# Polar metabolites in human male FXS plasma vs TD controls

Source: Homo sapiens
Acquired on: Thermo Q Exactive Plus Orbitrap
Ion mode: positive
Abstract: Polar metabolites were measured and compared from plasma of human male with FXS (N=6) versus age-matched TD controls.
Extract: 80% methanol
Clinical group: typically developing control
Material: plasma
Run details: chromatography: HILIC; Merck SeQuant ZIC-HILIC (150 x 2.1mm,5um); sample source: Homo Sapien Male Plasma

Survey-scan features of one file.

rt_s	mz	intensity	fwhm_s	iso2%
466	119.086	9.1e4	37	-
466	159.091	8.4e4	11	-
466	112.112	6.3e4	10	-
466	254.149	6.2e4	7	-
467	124.079	3.7e5	9	-
467	151.086	2.6e5	27	-
467	223.165	2.2e5	26	-
467	963.053	1.8e5	11	-
467	160.181	8.7e4	19	-
467	239.149	7.0e4	34	-
469	194.033	3.8e5	13	-
469	81.045	3.8e5	26	-
469	198.087	3.5e5	14	-
469	212.103	3.0e5	13	-
469	248.160	1.1e5	11	-
469	338.075	9.0e4	10	-
469	186.076	8.7e4	30	-
469	183.160	8.4e4	20	-
469	158.117	7.7e4	17	-
469	198.112	6.2e4	21	-
470	200.040	2.4e5	10	-
470	161.093	2.0e5	13	-
470	231.145	1.8e5	14	-
470	367.164	1.5e5	20	-
470	175.144	1.3e5	37	-
470	199.056	1.0e5	13	-
472	142.097	2.4e5	47	-
472	166.086	2.1e5	37	-
472	232.040	2.1e5	30	-
472	256.129	2.0e5	31	-
472	962.831	1.9e5	14	-
472	184.063	1.4e5	13	-
472	158.030	1.3e5	10	-
472	122.071	1.2e5	13	-
472	184.097	1.2e5	13	-
472	120.091	1.1e5	58	-
472	130.097	1.1e5	20	-
472	103.123	1.1e5	26	-
472	158.040	9.5e4	10	-
472	120.081	9.4e4	41	-
473	148.087	4.1e5	13	-
473	134.071	4.0e5	14	-
473	154.097	3.9e5	26	-
473	184.079	2.7e5	14	-
473	136.087	2.5e5	18	-
473	182.092	2.4e5	24	-
473	962.719	2.0e5	13	-
473	139.050	1.9e5	54	-
473	156.066	1.7e5	13	-
473	152.082	1.6e5	21	-
473	234.054	1.6e5	13	-
473	128.090	1.4e5	44	-
473	116.072	1.3e5	10	-
473	292.186	1.2e5	16	-
473	210.087	9.7e4	7	-
473	948.491	9.6e4	19	-
473	223.107	8.4e4	13	-
474	190.097	3.5e5	21	-
474	141.066	1.9e5	40	-
474	189.113	1.9e5	23	-
474	202.107	1.7e5	16	-
474	155.045	1.3e5	13	-
474	300.119	1.3e5	11	-
474	192.076	1.2e5	13	-
474	127.039	9.8e4	21	-
474	185.165	9.3e4	24	-
476	255.155	2.9e5	33	-
476	218.092	1.9e5	21	-
476	250.176	1.8e5	34	-
476	119.118	1.5e5	47	-
476	222.123	1.5e5	27	-
476	156.149	1.5e5	21	-
476	264.097	1.4e5	13	-
476	282.108	1.4e5	13	-
476	247.106	1.4e5	43	-
476	196.108	1.4e5	20	-
476	196.116	1.3e5	53	-
476	189.159	1.3e5	46	-
476	96.064	1.2e5	20	-
476	204.113	1.1e5	13	-
476	129.139	9.7e4	26	-
476	112.095	8.9e4	48	-
476	266.171	8.7e4	14	-
477	170.032	4.0e5	13	-
477	82.053	3.9e5	23	-
477	209.033	1.1e5	10	-
477	113.090	8.7e4	7	-
479	154.059	5.5e5	11	-
479	249.108	5.0e5	20	-
479	170.129	3.3e5	51	-
479	194.077	1.7e5	6	-
479	200.058	1.3e5	11	-
479	105.045	1.3e5	64	-
479	212.212	1.0e5	11	-
479	261.121	1.0e5	6	-
480	281.029	5.1e5	10	-
480	165.051	4.0e5	21	-
480	129.057	2.7e5	11	-
480	290.075	2.6e5	11	-
480	181.028	2.4e5	26	-
480	343.164	2.2e5	14	-
480	231.097	2.2e5	18	-
480	215.102	8.4e4	46	-
481	200.044	4.8e5	7	-
481	220.557	2.5e5	13	-
481	151.039	2.3e5	11	-
481	129.076	1.8e5	9	-
481	94.062	1.5e5	7	-
481	182.165	1.2e5	56	-
481	142.106	1.2e5	47	-
481	307.026	1.1e5	7	-
483	116.107	4.2e5	30	-
483	229.129	4.1e5	13	-
483	345.060	3.8e5	11	-
483	146.165	3.8e5	37	-
483	140.002	3.5e5	23	-
483	264.191	3.5e5	38	-
483	252.077	3.4e5	10	-
483	391.101	2.6e5	16	-
483	152.022	2.5e5	13	-
483	198.123	1.4e5	67	-
483	216.066	1.4e5	21	-
483	965.936	1.3e5	7	-
483	222.181	1.3e5	41	-
483	124.024	1.2e5	23	-
483	131.081	1.1e5	53	-
483	191.081	1.0e5	11	-
483	335.094	9.7e4	18	-
483	248.095	8.3e4	7	-
484	965.713	5.3e5	13	-
484	106.106	5.2e5	44	-
484	307.113	2.8e5	13	-
484	183.079	2.6e5	37	-
484	268.186	2.6e5	37	-
484	268.051	1.7e5	7	-
484	91.055	1.5e5	28	-
484	264.119	1.4e5	18	-
484	186.106	1.3e5	10	-
484	388.228	8.9e4	20	-
486	162.076	4.6e5	38	-
486	147.069	4.1e5	9	-
486	358.218	3.6e5	24	-
486	348.070	3.1e5	11	-
486	203.102	3.1e5	13	-
486	267.154	2.7e5	9	-
486	184.108	2.5e5	16	-
486	881.745	2.4e5	9	-
486	966.046	2.3e5	7	-
486	167.154	2.0e5	137	-
486	214.099	1.5e5	26	-
486	282.202	1.2e5	17	-
486	339.373	1.1e5	31	-
486	160.097	1.1e5	18	-
486	445.164	1.0e5	17	-
486	231.181	9.7e4	33	-
487	130.044	5.6e5	7	-
487	965.490	4.6e5	17	-
487	130.042	2.4e5	17	-
487	965.267	2.1e5	18	-
487	365.086	1.5e5	9	-
487	209.149	1.4e5	38	-
487	129.018	1.4e5	11	-
489	965.378	3.2e5	14	-
489	315.115	2.8e5	11	-
489	331.092	2.6e5	11	-
489	191.040	2.4e5	16	-
489	225.144	2.4e5	34	-
489	130.097	2.1e5	9	-
489	239.160	1.5e5	44	-
489	195.133	1.4e5	30	-
489	337.097	1.3e5	9	-
489	310.037	1.1e5	9	-
489	154.086	1.1e5	23	-
489	129.055	9.1e4	20	-
490	979.498	4.5e5	7	-
490	144.982	4.3e5	43	-
490	130.063	4.2e5	11	-
490	80.050	3.4e5	17	-
490	144.065	3.3e5	61	-
490	85.029	3.3e5	18	-
490	181.097	2.9e5	24	-
490	294.202	2.8e5	43	-
490	225.087	2.3e5	16	-
490	79.042	2.1e5	24	-
490	148.004	1.9e5	13	-
490	252.191	1.6e5	36	-
490	210.072	1.5e5	17	-
490	143.154	1.2e5	27	-
490	248.233	1.2e5	43	-
490	316.055	1.2e5	9	-
490	133.076	1.1e5	26	-
490	118.123	9.6e4	9	-
491	255.097	4.3e5	17	-
491	980.385	3.3e5	14	-
491	236.139	2.4e5	18	-
491	173.092	2.3e5	21	-
491	128.018	2.1e5	14	-
491	294.060	2.0e5	10	-
491	291.118	1.8e5	18	-
491	210.123	1.8e5	54	-
